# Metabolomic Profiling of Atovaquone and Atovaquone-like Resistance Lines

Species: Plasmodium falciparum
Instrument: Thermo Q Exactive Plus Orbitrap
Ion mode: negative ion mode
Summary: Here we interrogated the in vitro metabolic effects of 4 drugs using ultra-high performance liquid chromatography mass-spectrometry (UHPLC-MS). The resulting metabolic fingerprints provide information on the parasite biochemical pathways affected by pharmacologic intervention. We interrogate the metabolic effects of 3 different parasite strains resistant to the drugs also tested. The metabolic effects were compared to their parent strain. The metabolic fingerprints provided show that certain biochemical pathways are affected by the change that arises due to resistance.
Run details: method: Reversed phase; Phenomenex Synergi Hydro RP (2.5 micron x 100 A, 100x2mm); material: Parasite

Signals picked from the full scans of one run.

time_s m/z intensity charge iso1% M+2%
667 160.935 3.9e5 - - -
669 141.056 4.9e5 - - -
672 341.318 4.9e5 1 22 -
672 289.213 6.8e5 1 15 -
673 345.276 3.6e5 1 20 -
674 117.019 3.2e6 1 5 1
674 210.150 8.4e5 1 13 -
674 206.119 5.4e5 1 14 -
674 384.149 4.3e5 1 12 -
674 344.281 3.5e5 1 20 21
677 299.006 2.4e6 1 9 2
677 381.009 4.3e5 1 11 -
677 201.026 3.9e5 1 7 -
677 374.992 6.7e5 1 11 -
678 217.003 1.6e7 1 7 1
678 284.991 4.1e5 1 10 -
678 220.996 3.5e5 - - -
678 202.988 1.5e6 1 6 1
678 234.976 9.3e5 1 7 41
680 372.171 8.5e5 1 17 -
680 261.029 3.9e5 - - -
687 245.034 2.8e6 1 9 1
687 327.038 8.4e5 - - -
689 233.103 1.2e6 - - -
689 273.066 7.0e5 1 12 -
713 183.027 5.0e5 - - -
717 131.071 3.5e5 1 7 -
718 129.056 4.3e5 - - -
723 218.140 6.9e6 1 11 1
723 169.048 6.1e6 1 6 -
723 246.171 1.6e6 1 15 -
723 197.080 1.2e6 1 10 -
723 114.092 6.6e5 - - -
723 131.035 5.1e5 - - -
725 229.192 5.1e5 - - -
730 251.051 7.5e5 1 10 -
731 172.098 1.8e6 1 9 -
739 200.166 1.7e6 1 13 -
742 191.093 8.3e5 - - -
744 303.229 3.4e5 1 10 -
749 187.061 1.1e6 1 9 -
752 357.276 3.8e5 1 22 -
754 244.192 4.7e5 1 14 -
755 145.051 1.9e6 1 6 -
756 147.066 4.7e5 1 7 -
757 233.103 1.4e6 1 11 -
762 202.109 3.9e5 1 11 -
764 117.056 1.1e6 - - -
764 210.150 3.7e5 1 13 -
767 227.090 5.6e5 - - -
769 145.087 5.7e6 1 8 1
769 159.066 8.2e5 1 8 -
770 258.207 1.7e6 1 16 -
771 150.056 6.5e5 1 8 -
774 112.986 1.6e6 1 2 -
778 129.019 1.2e6 1 6 -
778 154.087 8.7e5 1 9 -
778 185.082 6.1e5 1 11 -
779 228.197 4.1e6 1 14 1
783 286.239 3.8e5 1 17 -
784 191.093 4.1e6 1 9 1
785 161.082 1.4e6 1 7 -
785 244.155 5.0e5 - - -
787 219.124 3.9e5 1 12 -
787 274.166 8.4e5 - - -
787 171.066 5.9e5 1 9 -
791 242.213 4.9e5 - - -
797 230.176 2.2e6 1 13 -
799 143.071 1.3e6 - - -
801 299.234 8.1e5 1 18 -
802 232.155 6.6e5 - - -
805 213.075 3.4e5 1 10 -
807 131.071 1.9e6 1 5 -
807 189.077 3.8e5 1 9 -
808 186.114 3.4e5 1 10 -
811 136.077 5.3e5 1 9 -
814 201.077 1.2e6 1 10 -
816 169.087 3.8e5 1 10 -
816 115.040 2.1e6 1 6 -
816 162.893 4.0e5 - - -
819 129.092 8.8e5 1 8 -
822 202.109 6.3e5 - - -
822 194.927 6.6e5 - - -
822 216.909 5.3e5 - - -
822 178.963 3.7e5 - - -
823 173.082 7.3e6 1 9 1
823 157.087 8.0e5 1 10 -
823 203.056 6.3e5 1 9 -
823 141.056 5.8e5 1 8 -
823 214.181 1.4e7 1 13 -
824 111.082 1.5e6 1 9 -
827 155.071 1.0e7 1 9 1
827 171.066 1.0e6 1 8 -
827 156.067 5.3e5 1 6 -
827 237.074 4.3e5 1 9 -
829 191.093 3.7e5 - - -
830 175.097 9.7e6 1 9 1
831 260.150 5.5e5 1 13 -
832 161.082 1.6e6 1 7 -
832 200.129 4.0e5 - - -
835 251.112 4.5e5 1 7 -
836 145.087 5.3e7 1 8 1
836 227.090 2.9e6 1 10 -
836 313.163 1.1e6 1 15 -
836 189.094 1.1e6 1 8 39
836 291.181 7.0e5 1 16 -
836 213.075 3.8e5 - - -
837 143.035 6.9e6 1 7 -
842 182.989 4.4e5 - - -
844 415.355 7.8e5 - - -
846 158.082 6.3e5 1 8 -
846 215.177 4.5e5 1 11 -
846 286.239 9.6e6 1 17 1
846 355.261 9.9e5 1 22 -
846 272.114 6.8e5 1 14 -
846 228.124 5.9e5 1 11 -
848 368.242 3.8e5 1 21 -
849 268.119 7.3e5 1 14 -
851 226.145 8.1e5 1 13 -
851 170.119 7.1e5 1 10 -
853 127.076 1.6e6 1 8 -
853 129.056 8.5e5 1 6 -
854 111.082 1.5e6 1 9 -
854 237.074 4.0e5 - - -
856 172.098 1.1e6 1 8 -
859 136.077 6.0e5 1 10 -
862 208.134 2.4e6 1 12 -
862 171.066 7.7e5 1 9 -
863 401.339 4.2e5 1 25 -
863 244.155 3.7e5 - - -
865 169.087 3.5e5 - - -
866 129.056 7.3e5 1 5 -
868 404.266 6.6e5 1 23 -
869 241.106 6.4e6 1 11 1
869 205.105 1.3e6 - - -
869 265.127 7.6e5 - - -
869 202.113 5.5e5 - - -
869 247.116 5.0e5 - - -
869 318.229 4.6e5 - - -
869 269.137 3.9e5 1 17 15
870 159.102 2.3e8 1 9 -
870 319.213 1.6e7 1 16 1
870 341.195 7.6e6 1 17 1
870 327.199 3.3e6 1 15 -
870 326.202 8.2e5 1 12 63
870 317.092 6.9e5 1 12 -
870 323.109 5.0e5 1 12 -
870 221.120 3.9e5 1 12 38
871 203.110 2.0e6 - - -
871 358.224 6.3e5 1 20 -
871 259.136 5.3e5 1 16 -
871 523.286 4.1e5 1 30 -
871 183.102 3.9e5 - - -
872 339.179 3.8e5 1 20 -
873 157.087 8.5e6 1 7 5
873 239.090 4.3e5 1 12 -
873 264.131 4.1e5 - - -
873 315.182 3.5e5 1 20 -
874 155.072 5.9e6 1 9 -
875 165.019 2.2e6 1 8 -
875 446.349 7.4e5 1 26 -
875 286.239 6.8e6 1 16 1
875 388.271 2.0e6 1 21 -
875 121.030 8.0e5 - - -
877 403.281 4.7e5 1 23 -
878 327.179 6.5e5 1 18 -
880 305.197 1.7e6 1 17 -
880 143.108 5.4e5 1 8 21
880 145.087 4.7e7 1 8 1
880 288.182 4.8e6 1 15 -
880 291.181 5.9e5 1 17 -
881 374.255 1.3e6 1 21 -
881 251.111 4.0e5 1 7 -
882 144.067 2.9e6 - - -
882 345.276 1.2e6 1 21 -
883 173.082 3.8e6 1 9 1
883 111.082 7.1e5 1 8 -
885 225.113 6.2e5 1 14 -
886 242.213 4.4e5 1 15 -
890 175.097 8.0e6 1 9 1
892 156.103 2.2e6 1 8 -
892 159.067 1.4e6 1 7 -
892 168.103 6.1e5 - - -
892 189.077 4.3e5 - - -
893 170.082 1.2e7 1 9 1
893 158.119 5.0e5 - - -
893 390.286 4.4e5 1 20 -
894 171.066 1.3e6 1 8 -
894 230.176 4.9e5 1 14 -
896 187.098 1.6e6 1 10 -
896 142.124 4.0e5 - - -
897 399.323 4.6e5 1 22 -
898 129.056 4.5e5 - - -
899 143.071 4.8e5 1 7 -
900 162.982 9.4e5 1 3 -
900 118.993 4.6e5 - - -
900 185.082 1.2e6 1 11 -
904 153.103 5.8e5 1 9 -
904 140.072 5.6e5 1 7 -
905 244.155 3.8e6 1 13 1
905 274.166 2.0e6 1 13 -
905 303.193 8.4e5 1 14 -
905 286.166 4.4e5 1 15 -
905 165.041 3.7e5 - - -
905 154.124 1.2e6 1 12 -
907 129.092 5.0e5 1 8 -
909 226.145 6.7e5 1 14 -
912 184.098 8.2e5 1 10 -
912 246.171 1.1e6 1 13 -
913 174.113 1.9e6 1 9 -
913 264.137 6.8e5 1 13 -
913 195.150 6.1e5 1 12 -
915 289.185 5.9e5 1 5 -
916 228.160 1.4e6 1 13 -
918 199.098 5.8e5 1 10 -
920 198.114 8.0e5 1 11 -
922 187.098 1.8e6 1 10 -
922 186.114 8.3e5 1 9 -
922 200.129 5.1e5 1 12 -
926 392.264 6.1e5 1 16 -
927 224.129 3.6e5 1 15 -
927 286.239 1.2e7 1 17 1
927 290.197 4.4e5 - - -
930 272.114 1.1e6 1 14 -
930 300.254 8.0e5 1 18 -
930 260.187 6.4e5 1 15 -
931 256.228 2.0e6 1 16 -
931 401.339 3.5e5 1 22 -
942 270.208 4.9e5 1 16 -
943 385.308 4.6e5 1 23 2
944 399.323 1.0e6 1 24 2
947 499.412 8.0e5 1 30 5
948 388.271 9.9e5 1 21 2
949 265.127 3.6e5 - - -
950 341.195 2.2e6 1 18 1
950 319.213 5.4e6 1 18 2
950 327.198 5.3e5 1 17 -
957 517.422 1.1e6 1 32 5
961 286.239 3.3e6 1 17 1
962 406.281 4.5e5 1 21 3
963 355.261 8.1e5 1 20 -
967 357.313 2.8e6 1 22 -
967 287.198 3.4e5 1 16 -
969 268.228 5.3e5 1 18 -
972 345.276 4.2e5 1 21 -
972 285.255 4.1e5 - - -
972 570.449 5.6e5 1 34 6
973 259.166 3.5e5 1 13 -
974 294.133 8.5e5 1 13 -
974 425.266 5.0e5 1 26 2
974 318.154 7.8e5 1 12 2
974 317.158 3.9e5 1 9 24
981 326.197 5.4e5 1 17 -
992 286.239 3.8e6 1 16 1
993 406.279 1.4e6 1 19 1
993 405.283 7.2e5 - - -
994 300.254 3.1e7 1 19 2
994 310.238 7.5e5 1 18 -
994 601.516 5.8e5 1 39 9
994 382.258 4.5e5 1 20 -
995 317.244 2.3e6 1 17 1
995 459.381 1.2e6 1 26 4
995 503.387 3.5e5 1 27 -
999 529.422 1.5e6 1 32 5
999 284.187 4.8e5 1 17 -
999 288.182 8.4e6 1 16 1
999 316.213 4.3e5 1 19 -
1000 274.166 7.2e5 1 15 -
1000 388.271 4.0e5 1 23 -
1003 499.412 6.8e5 1 29 5
1003 429.370 6.2e5 - - -
1003 258.135 4.6e5 1 12 -
1005 270.244 5.3e6 1 18 -
1005 284.223 2.2e6 - - -
1005 332.262 4.6e5 1 16 8
1007 285.227 3.8e5 - - -
1010 272.187 1.3e6 - - -
1017 441.297 6.6e5 1 24 3
1018 425.266 1.0e6 1 24 3
1018 294.132 9.2e5 1 16 -
1018 318.154 8.4e5 1 13 -
1018 317.157 4.0e5 1 9 27
1018 447.248 3.4e5 1 24 -
1019 552.438 1.2e6 1 33 6
1019 264.197 5.5e5 1 18 -
1022 339.302 5.2e5 1 22 -
1023 399.323 2.3e6 1 24 3
1023 359.255 5.3e5 1 19 -
1023 385.308 3.7e5 - - -
1023 375.279 3.5e5 1 23 37
1023 422.303 9.1e5 1 25 3
1025 296.186 6.8e5 1 15 -
1026 353.281 1.9e6 1 22 2
1026 419.340 4.6e5 1 25 4
1029 254.140 3.6e6 1 14 1
1030 274.202 2.1e6 1 15 1
1030 359.292 1.1e6 1 21 2
1030 282.171 4.1e5 1 17 -
1030 299.270 4.1e5 1 17 -
1033 270.244 4.0e6 1 17 1
1033 332.262 4.3e5 1 16 9
1034 428.313 3.9e5 1 22 -
1036 331.173 1.2e6 - - -
1037 332.170 2.5e6 1 13 2
1037 284.187 4.7e5 - - -
1038 436.319 3.3e6 1 26 4
1038 441.334 1.2e6 1 27 4
1038 469.292 4.1e6 1 26 4
1038 385.271 1.0e6 1 23 3
1038 439.282 3.9e5 - - -
1039 724.414 1.1e6 1 36 9
1040 453.297 4.8e7 1 27 4
1040 475.279 1.3e7 1 26 4
1040 718.397 8.0e5 1 39 9
1040 322.133 4.5e5 1 13 -
1040 288.162 7.6e5 1 15 69
1040 386.255 5.9e5 1 22 -
1041 525.355 3.4e5 1 27 -
1042 308.148 3.5e6 1 16 1
1042 566.454 9.9e5 1 32 7
1042 527.407 9.8e5 1 28 4
1042 471.344 5.0e5 1 27 -
1042 439.318 5.0e5 1 23 -
1042 549.388 4.7e5 1 29 6
1042 300.254 8.8e6 1 19 2
1042 253.156 1.7e6 1 13 -
1042 455.312 1.3e6 1 25 3
1042 471.308 5.6e5 1 28 6
1044 423.287 5.6e5 1 26 -
1045 272.187 7.0e5 1 17 -
1047 507.344 5.3e5 1 30 4
1049 340.213 1.3e6 1 20 2
1049 353.281 9.1e5 1 22 -
1049 499.303 4.3e5 1 27 4
1050 272.151 3.5e5 1 16 -
1052 301.213 5.2e5 1 18 -
1055 282.208 3.3e6 1 17 1
1055 342.229 1.3e6 1 19 2
1055 509.360 1.0e6 1 30 4
1055 359.255 4.4e5 1 19 -
1056 270.135 7.4e5 1 16 -
1060 343.260 1.5e6 1 20 2
1060 583.469 3.9e5 1 31 -
1061 300.254 2.2e7 1 18 1
1061 406.279 1.3e6 1 18 2
1061 405.283 6.5e5 1 11 36
1061 382.258 3.5e5 1 20 -
1062 527.407 3.6e5 1 30 -
1063 298.202 2.2e6 1 17 -
1063 401.339 1.4e6 1 24 3
1063 266.176 9.6e5 1 19 -
1063 289.213 8.2e5 1 14 -
1063 380.248 3.8e5 1 19 -
1064 346.277 4.5e6 1 18 9
1064 443.386 7.4e5 1 27 -
1064 514.459 3.6e5 1 36 -
1064 569.526 1.4e6 1 38 8
1064 345.281 1.1e6 - - -
1064 543.438 6.6e5 1 28 -
1064 348.164 3.9e5 1 12 -
1065 284.259 4.2e7 1 19 1
1065 366.263 1.4e6 1 20 2
1065 390.284 1.2e6 1 19 -
1065 485.323 8.1e5 1 26 -
1065 527.443 7.0e5 1 30 5
1065 389.288 6.1e5 1 14 39
1065 511.412 4.5e5 - - -
1065 591.508 4.3e5 1 46 7
1066 466.292 4.8e5 1 25 -
1066 485.360 4.2e5 1 26 -
1067 497.433 3.7e5 1 30 -
1068 428.313 1.1e6 1 24 3
1068 471.344 4.4e5 1 25 -
1068 288.181 7.6e6 1 15 1
1068 513.427 2.5e6 1 31 5
1068 274.166 4.8e5 1 14 -
1068 565.459 4.6e5 1 31 -
1069 340.213 2.6e6 1 20 2
1069 272.187 6.5e5 1 15 -
1069 316.213 5.6e5 1 18 -
1072 455.312 2.9e6 1 27 3
1072 469.328 1.4e6 1 26 4
1072 507.344 9.4e5 1 29 4
1072 331.173 9.2e5 1 12 -
1072 450.298 8.9e5 1 26 -
1072 439.318 3.5e5 1 29 -
1073 469.292 5.4e5 1 26 -
1073 309.151 3.7e5 - - -
1074 468.308 8.0e5 1 29 5
1075 453.297 7.1e7 1 27 4
1075 475.279 1.6e7 1 26 4
1075 434.303 6.0e5 1 22 -
1075 973.547 4.0e5 1 57 17
1076 308.148 2.4e6 - - -
1076 724.413 2.1e6 1 38 8
1076 443.314 1.5e6 1 25 4
1076 525.354 6.4e5 1 27 5
1076 457.328 5.3e5 - - -
1076 386.255 5.2e5 1 24 -
1076 523.339 3.7e5 - - -
